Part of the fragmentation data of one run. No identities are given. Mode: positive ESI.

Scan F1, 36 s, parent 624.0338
x: [393.970,413.979,415.974,455.988,475.993,477.990,540.006,541.005,558.016,622.029,624.037]
intensity: [4.9,3.0,2.6,4.3,3.9,5.8,14.0,2.5,6.4,100.0,3.4]

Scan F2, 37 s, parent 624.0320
x: [331.954,351.959,393.970,395.967,413.976,415.971,455.987,475.994,477.989,540.005,541.007,558.016,622.029,624.031]
intensity: [3.9,2.1,4.8,2.5,2.5,3.1,4.3,4.5,7.2,16.3,2.5,6.3,100.0,3.7]

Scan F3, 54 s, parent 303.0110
x: [107.059,108.068,151.068,158.067,159.082,160.080,169.063,185.082,186.089,187.090,204.034,205.038,206.031,219.042,221.059,222.060,223.056,224.058]
intensity: [14.6,37.8,8.6,6.3,13.2,8.3,13.4,54.2,100.0,13.5,14.5,6.6,11.6,9.3,41.8,11.2,33.5,7.2]

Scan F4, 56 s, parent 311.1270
x: [60.075,114.094,150.057,152.036,159.058,170.048,187.023,188.059,198.043,198.093,199.046,203.043,206.068,207.094,216.055,234.060,281.096,299.103]
intensity: [17.0,26.4,35.2,34.6,17.8,32.0,16.5,40.8,100.0,41.7,29.6,18.4,16.2,22.6,77.3,47.5,13.6,21.3]

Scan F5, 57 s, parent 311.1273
x: [97.965,114.093,152.038,159.062,170.049,186.018,188.057,198.044,198.096,216.056,223.066,234.061,234.096,253.071,281.092,283.091,299.103,300.110]
intensity: [17.5,36.8,46.3,38.1,74.6,18.4,51.3,45.3,37.4,100.0,16.5,54.9,18.8,22.7,22.0,27.2,44.4,17.9]

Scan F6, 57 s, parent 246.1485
x: [96.084,114.092,133.066,134.073,136.073,142.070,151.075,152.038,154.074,160.080,170.048,171.043,174.043,188.060,188.097,189.063,199.114,206.068]
intensity: [14.9,15.6,15.1,7.4,100.0,23.5,97.6,23.9,8.8,31.3,65.4,7.2,7.1,42.8,8.6,6.7,16.7,12.6]

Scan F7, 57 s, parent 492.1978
x: [170.047,172.044,190.055,208.066,226.076,265.123,266.029,283.133,284.040,285.127,286.131,301.141,302.053,303.058,303.139,304.143,379.116,397.124]
intensity: [20.1,82.3,100.0,69.8,10.5,24.9,28.3,45.6,41.2,54.2,13.3,43.1,45.5,13.9,41.0,11.7,34.3,34.8]

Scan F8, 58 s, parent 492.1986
x: [136.075,152.039,172.045,190.055,208.065,226.074,265.122,266.029,283.133,284.041,285.127,286.133,301.143,302.053,303.139,304.059,379.116,397.126]
intensity: [9.4,13.4,64.2,100.0,36.4,7.5,22.0,25.8,37.4,20.2,45.7,12.9,32.7,26.0,59.3,7.9,31.2,28.7]

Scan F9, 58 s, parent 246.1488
x: [114.093,133.065,133.124,136.073,142.070,150.026,151.075,152.039,152.076,154.075,160.080,170.049,171.054,188.060,190.116,199.112,203.992,206.071]
intensity: [11.4,12.0,6.9,100.0,27.6,10.8,48.7,40.4,12.6,10.1,27.7,51.3,8.5,26.4,8.7,7.2,7.2,16.8]

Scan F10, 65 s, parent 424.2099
x: [152.039,170.048,188.061,198.044,199.046,200.048,216.054,217.058,234.064,235.066,301.139,311.126,312.127,329.137]
intensity: [6.3,8.9,3.9,100.0,9.8,2.1,97.9,11.5,38.3,4.3,2.6,30.6,3.3,7.4]

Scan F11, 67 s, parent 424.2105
x: [152.038,170.049,188.060,198.043,199.047,200.044,206.066,216.054,217.058,218.057,234.065,235.065,283.132,311.127,312.130,329.136]
intensity: [3.8,7.6,5.8,99.5,9.5,2.2,3.4,100.0,9.6,2.5,38.5,3.5,3.2,24.6,4.1,5.0]

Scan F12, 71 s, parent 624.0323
x: [331.954,393.973,413.977,415.976,455.986,457.990,475.993,477.991,540.006,541.012,558.015,622.028,624.034]
intensity: [2.7,5.8,2.2,4.2,4.5,2.0,4.7,5.9,17.4,2.6,8.1,100.0,4.3]

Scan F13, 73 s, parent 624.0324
x: [290.928,331.951,393.972,413.977,415.974,455.983,475.994,477.988,540.004,558.016,622.031,624.027]
intensity: [2.7,2.1,7.0,3.0,2.5,4.3,4.4,5.5,18.1,5.6,100.0,3.4]

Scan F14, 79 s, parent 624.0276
x: [331.954,393.971,413.979,415.972,455.985,475.993,477.988,540.005,541.011,558.017,622.030,624.030]
intensity: [2.5,4.7,2.8,3.0,3.5,5.1,6.2,15.6,2.8,6.5,100.0,2.7]

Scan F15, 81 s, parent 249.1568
x: [96.943,113.963,115.961,116.956,133.972,136.074,145.015,149.133,158.930,164.892,167.002,170.976,172.008,176.079,179.924,180.931,188.885,213.040]
intensity: [10.7,12.5,37.6,9.1,19.9,100.0,9.3,11.7,10.8,8.9,9.4,10.0,9.4,10.7,9.6,11.3,9.1,9.1]

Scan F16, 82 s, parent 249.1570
x: [115.959,119.947,128.877,129.105,135.000,136.074,137.078,139.011,152.038,154.089,160.926,160.962,178.913,184.950,193.080,195.032,199.041,212.945]
intensity: [10.6,9.3,10.9,11.5,13.1,100.0,20.8,9.1,10.4,9.5,11.3,9.7,9.3,10.0,12.7,10.8,9.3,10.9]

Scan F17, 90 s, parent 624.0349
x: [269.937,331.953,351.958,393.968,413.977,415.970,455.990,475.995,477.988,540.007,541.012,558.015,622.029,624.034]
intensity: [2.2,2.6,2.3,4.5,2.5,2.8,3.0,4.9,7.9,16.1,3.1,4.6,100.0,3.1]

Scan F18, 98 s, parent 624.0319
x: [289.944,331.954,393.971,413.974,415.970,455.984,457.980,475.995,477.989,540.006,541.010,558.015,622.029,624.035]
intensity: [2.5,2.7,3.7,3.5,3.0,4.6,2.2,4.0,8.3,19.9,3.3,6.9,100.0,2.6]

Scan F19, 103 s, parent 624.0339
x: [331.954,393.969,415.974,455.988,475.994,477.989,540.007,558.018,622.029,624.033]
intensity: [2.4,4.6,2.8,3.3,5.7,6.2,15.9,5.2,100.0,4.1]

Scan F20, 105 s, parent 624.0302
x: [331.953,393.971,413.978,415.972,455.986,475.993,477.986,540.008,558.018,622.029,624.035]
intensity: [2.9,4.7,3.2,3.7,3.4,4.5,7.3,17.5,6.7,100.0,4.0]

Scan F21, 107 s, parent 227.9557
x: [98.963,100.933,114.092,115.094,116.970,118.943,126.051,128.940,138.049,145.936,149.098,153.958,157.001,162.919,163.942,179.897,181.101,220.081]
intensity: [5.3,8.9,100.0,14.0,5.1,6.1,6.4,5.5,5.1,6.7,5.5,6.6,5.4,6.1,11.8,6.1,5.7,5.9]

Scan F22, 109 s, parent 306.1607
x: [93.072,107.091,133.060,136.085,158.122,175.149,187.149,188.063,189.057,191.883,206.074,208.883,213.171,235.877,240.947,263.904,297.039,306.165]
intensity: [48.1,52.7,45.0,48.9,49.6,49.6,49.6,63.6,54.3,52.7,57.4,52.7,46.5,49.6,47.3,51.2,46.5,100.0]

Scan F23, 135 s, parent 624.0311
x: [331.953,351.960,393.971,413.980,415.969,455.988,475.993,477.989,540.006,541.005,558.016,622.030,624.036]
intensity: [4.1,2.1,5.0,3.7,3.0,4.5,3.8,7.6,17.6,2.7,5.1,100.0,3.4]

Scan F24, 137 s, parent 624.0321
x: [351.960,393.970,413.978,415.972,455.987,475.993,477.989,540.007,541.005,558.018,622.029,624.038]
intensity: [2.1,4.7,2.7,3.2,3.3,3.6,6.4,14.3,2.1,5.6,100.0,3.3]

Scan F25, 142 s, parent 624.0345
x: [331.951,393.971,455.985,475.991,477.988,540.004,541.008,558.015,622.029,624.030]
intensity: [2.1,5.3,3.9,3.5,6.4,14.5,2.2,5.8,100.0,2.1]

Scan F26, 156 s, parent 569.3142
x: [129.082,136.068,154.096,155.087,222.980,230.143,242.118,319.825,343.072,346.934,362.140,413.186,423.979,432.953,496.197,500.145,511.761,569.314]
intensity: [6.5,11.6,6.5,6.1,8.0,6.5,6.4,6.2,6.9,6.1,6.6,6.4,6.8,6.3,8.3,7.4,6.6,100.0]

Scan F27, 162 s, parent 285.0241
x: [92.051,108.046,109.049,130.018,132.015,156.013,157.016,158.008,184.075]
intensity: [16.1,100.0,6.1,14.1,5.7,91.4,5.6,3.8,3.5]

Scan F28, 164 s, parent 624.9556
x: [140.015,311.952,331.955,341.159,393.973,395.972,413.988,415.974,455.987,475.997,477.991,478.979,540.005,541.010,558.017,622.033,622.129,623.037]
intensity: [2.1,2.5,2.1,5.3,5.8,2.8,2.6,3.3,5.6,5.1,7.6,2.1,16.7,4.5,4.9,100.0,2.6,31.8]

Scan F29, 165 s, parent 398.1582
x: [108.045,109.101,115.960,125.093,145.937,155.109,156.013,156.109,157.018,184.068,185.110,190.099,255.031,257.142,258.146,285.021,287.018,329.963]
intensity: [22.7,27.5,14.4,8.1,7.8,8.5,100.0,9.7,8.0,7.9,7.8,9.0,8.7,37.1,8.2,37.2,10.5,9.3]

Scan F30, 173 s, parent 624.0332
x: [269.939,331.957,393.969,413.979,415.971,455.989,475.997,477.990,540.008,558.020,622.032,624.038]
intensity: [2.1,2.8,5.9,2.4,3.9,3.4,4.6,7.5,13.3,5.9,100.0,2.4]

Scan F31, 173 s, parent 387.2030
x: [114.093,123.044,133.063,138.063,157.090,179.102,181.085,183.061,184.068,191.002,195.101,197.076,211.089,224.979,255.123,256.135,275.172,387.198]
intensity: [23.1,23.2,26.4,15.5,12.1,31.4,21.5,47.2,18.8,14.8,14.8,12.4,15.2,12.1,100.0,13.7,12.7,35.0]

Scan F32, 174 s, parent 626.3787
x: [102.070,133.087,137.062,156.012,177.113,221.986,253.112,311.181,321.137,329.157,341.153,341.314,478.995,541.016,559.020,622.019,623.037,624.039]
intensity: [9.8,15.2,10.9,9.7,9.7,7.7,7.2,7.4,7.2,7.3,11.5,7.8,7.2,11.0,11.0,7.4,100.0,43.8]

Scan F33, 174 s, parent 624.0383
x: [331.959,393.974,413.982,415.975,455.994,457.987,475.997,477.995,540.011,541.020,558.021,622.036,624.041]
intensity: [2.7,4.5,2.3,2.4,2.6,2.1,4.1,8.4,15.9,2.6,5.8,100.0,3.0]

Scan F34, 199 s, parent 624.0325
x: [331.953,393.967,413.978,415.974,455.985,475.989,477.986,540.004,541.006,558.013,622.029,624.032]
intensity: [3.1,3.8,2.9,3.6,4.8,4.1,6.6,14.2,2.4,3.6,100.0,2.7]

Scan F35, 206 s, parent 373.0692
x: [105.068,133.064,133.089,134.064,154.016,154.196,167.100,179.062,189.020,190.023,199.101,207.030,225.041,225.068,242.077,243.051,298.096,316.117]
intensity: [28.9,100.0,10.0,24.0,7.7,8.0,10.9,7.6,22.4,9.7,8.7,22.7,39.0,8.8,10.9,33.7,8.2,12.4]

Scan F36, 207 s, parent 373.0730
x: [105.067,123.078,133.064,134.068,145.032,158.034,179.097,189.023,195.138,195.994,207.036,213.072,225.041,243.058,248.059,255.123,256.132,298.112]
intensity: [15.1,12.4,100.0,12.4,12.1,11.8,10.2,19.7,13.7,9.8,25.0,10.1,24.2,24.5,10.8,15.6,10.0,12.9]

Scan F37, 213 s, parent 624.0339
x: [289.942,393.966,413.975,415.971,455.982,475.991,477.985,540.004,541.003,558.014,622.026,624.028]
intensity: [2.4,3.8,2.2,2.0,3.7,4.0,5.3,18.6,3.0,5.9,100.0,2.6]

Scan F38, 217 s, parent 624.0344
x: [351.959,393.968,413.977,415.971,455.983,475.992,477.988,478.981,540.006,541.007,558.015,622.029,624.032]
intensity: [2.3,3.0,4.4,3.3,3.4,3.1,6.7,2.3,15.8,2.1,7.0,100.0,3.6]

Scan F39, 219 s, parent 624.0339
x: [351.961,393.970,413.977,455.989,475.996,477.990,540.005,541.011,558.014,622.029,624.029]
intensity: [3.0,4.1,2.2,4.8,5.1,5.6,17.4,2.1,6.8,100.0,3.8]

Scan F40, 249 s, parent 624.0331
x: [331.954,393.970,413.977,415.971,455.985,475.994,477.986,540.004,558.015,622.029,624.028]
intensity: [2.9,3.9,2.5,2.2,3.0,3.4,9.9,15.4,5.5,100.0,3.8]

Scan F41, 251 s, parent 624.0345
x: [289.943,331.953,393.968,413.978,455.988,475.995,477.989,540.005,541.010,558.020,622.029,624.038]
intensity: [2.1,3.1,5.3,3.3,3.8,4.1,6.6,16.0,2.0,4.1,100.0,3.3]

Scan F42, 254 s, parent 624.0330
x: [186.964,331.953,393.970,413.977,415.969,455.985,475.995,477.990,540.005,541.005,558.018,622.029,624.025]
intensity: [2.0,2.1,3.9,4.7,2.8,2.3,3.8,7.9,18.0,2.8,6.2,100.0,3.1]

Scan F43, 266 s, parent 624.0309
x: [204.973,289.944,331.956,351.957,393.970,413.975,415.974,455.988,475.996,477.989,540.004,541.006,558.015,622.029,624.032]
intensity: [2.2,2.9,3.3,3.3,5.4,2.8,3.2,5.0,4.4,7.9,17.1,2.1,5.9,100.0,2.9]

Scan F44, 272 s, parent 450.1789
x: [105.074,133.064,134.069,137.137,143.088,151.071,155.003,167.835,204.033,219.171,235.130,257.115,275.096,305.061,355.041,391.219,412.463,416.137]
intensity: [16.0,100.0,28.1,10.2,10.0,14.0,12.3,10.1,10.2,28.6,19.6,22.3,12.1,10.1,9.8,14.6,10.4,10.1]

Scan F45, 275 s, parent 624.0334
x: [331.952,393.970,413.977,415.969,455.989,475.992,477.988,540.008,558.015,622.029,624.031]
intensity: [2.8,3.7,2.6,2.1,4.5,3.4,6.6,17.8,5.4,100.0,3.5]

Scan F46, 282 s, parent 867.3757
x: [107.089,208.002,261.048,326.004,386.011,393.987,437.192,437.294,438.196,439.207,453.186,454.185,454.203,455.190,554.701,605.536,622.859,817.885]
intensity: [4.5,6.8,5.6,4.5,4.1,4.0,100.0,4.3,22.5,8.3,30.9,8.1,4.9,6.1,4.1,4.9,4.0,4.2]

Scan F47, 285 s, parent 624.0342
x: [331.954,351.959,393.970,413.977,415.969,455.982,457.984,475.991,477.989,540.005,541.015,558.017,559.019,622.029,624.029]
intensity: [2.7,2.8,4.0,3.1,2.2,3.2,2.5,4.6,4.7,15.8,3.4,5.8,2.1,100.0,4.2]

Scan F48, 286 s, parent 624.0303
x: [289.941,331.952,393.970,413.975,415.971,455.986,475.993,477.988,540.005,541.015,558.018,622.029,624.031]
intensity: [2.2,3.9,6.0,3.4,4.1,3.8,5.9,8.8,15.6,2.4,6.2,100.0,3.9]

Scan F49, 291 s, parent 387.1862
x: [147.113,175.012,176.015,193.022,227.042,231.073,275.062,276.066,331.124,332.126,387.183]
intensity: [4.5,100.0,5.8,2.8,7.0,11.8,14.1,2.0,41.1,6.0,2.4]

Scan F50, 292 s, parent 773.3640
x: [133.058,175.012,184.070,195.086,231.068,275.063,331.123,332.128,339.293,387.185,387.238,388.187,389.198,409.183,411.160,424.720,437.179,477.068]
intensity: [2.9,11.5,6.0,3.2,8.1,11.7,100.0,21.1,4.7,78.6,4.0,17.4,3.0,4.6,2.9,2.9,3.4,2.8]

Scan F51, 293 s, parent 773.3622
x: [119.084,175.012,203.972,231.066,315.123,331.123,332.127,333.132,387.184,387.245,388.185,421.025,423.057,437.180,463.269,464.532,478.034,605.312]
intensity: [13.8,24.3,10.4,9.9,9.1,100.0,18.8,12.2,76.4,9.2,26.9,8.5,9.1,28.1,8.7,9.9,10.8,10.3]

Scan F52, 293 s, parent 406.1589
x: [101.057,153.002,175.012,180.969,193.029,227.041,231.073,254.954,275.057,292.033,324.721,331.123,331.226,332.125,343.093,345.943,387.182,388.193]
intensity: [7.6,8.7,51.7,10.5,8.6,17.0,29.3,9.1,12.7,7.8,8.1,100.0,10.9,21.2,9.8,8.2,24.0,8.3]

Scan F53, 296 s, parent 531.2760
x: [107.086,117.071,119.087,120.090,129.055,133.065,134.068,135.081,263.129,264.132]
intensity: [3.8,3.5,100.0,12.3,3.0,17.3,2.1,10.5,9.4,2.2]

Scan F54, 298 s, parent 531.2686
x: [107.084,117.069,118.085,119.085,120.088,129.054,133.063,135.079,263.125,264.127]
intensity: [3.9,3.6,3.7,100.0,11.9,2.5,18.3,13.2,11.3,2.9]

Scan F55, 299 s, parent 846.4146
x: [107.083,119.082,120.085,129.050,135.076,136.079,147.061,233.066,281.130,282.131,295.106,300.101,367.136,415.198,416.201,417.204,434.174,437.179]
intensity: [3.8,100.0,9.3,5.4,39.7,5.5,5.4,4.1,30.9,3.8,3.1,12.7,8.3,73.3,21.0,5.3,6.6,36.5]

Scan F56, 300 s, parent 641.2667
x: [119.083,135.076,166.034,169.037,175.040,185.006,225.129,233.066,236.081,245.078,300.101,367.139,434.173,434.665,437.179,438.185,453.145,472.156]
intensity: [53.7,39.6,38.0,14.4,30.3,15.3,13.2,88.8,13.4,14.0,100.0,43.0,14.6,13.1,27.2,24.0,17.9,15.5]

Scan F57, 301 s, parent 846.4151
x: [107.082,119.082,120.085,129.050,135.076,136.079,147.062,233.065,281.129,282.133,300.102,367.139,415.198,416.202,417.205,434.176,434.677,437.179]
intensity: [7.0,100.0,7.6,8.6,51.4,5.8,13.3,6.3,27.6,5.9,8.0,6.7,96.2,28.2,5.7,8.0,5.1,54.8]

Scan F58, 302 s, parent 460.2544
x: [107.084,119.082,120.080,120.087,120.092,133.061,135.074,140.998,142.993,157.094,168.048,182.055,183.016,233.144,269.101,288.102,379.431,386.030]
intensity: [35.1,100.0,16.5,11.2,17.1,17.3,24.5,10.2,10.3,18.2,14.0,9.9,16.0,21.4,10.8,11.4,11.7,10.6]

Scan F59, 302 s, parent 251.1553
x: [95.046,113.964,115.957,121.024,133.056,136.926,139.035,140.982,155.102,161.057,176.086,177.084,178.091,195.095,196.097,217.113,233.144,251.154]
intensity: [6.7,11.2,7.1,8.6,12.0,6.7,40.1,6.7,7.5,9.3,6.9,14.5,9.4,100.0,16.1,7.4,27.6,33.4]

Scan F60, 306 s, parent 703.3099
x: [102.055,123.027,135.077,152.152,185.005,189.162,233.039,233.157,294.078,295.115,317.002,339.292,437.190,438.187,439.199,450.141,471.172,703.304]
intensity: [7.3,7.7,9.5,7.4,8.4,7.3,8.7,8.6,7.6,7.7,8.1,10.0,100.0,26.9,19.2,8.2,7.4,12.5]

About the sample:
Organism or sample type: Homo sapiens
Mass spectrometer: maXis
Preparation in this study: 2013 protocol into aqueous and organic fractions; UPLC-QTOF MS on a maXis instrument.
Material: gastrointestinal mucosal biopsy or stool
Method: organic extract, maXis
Study: Human dataset
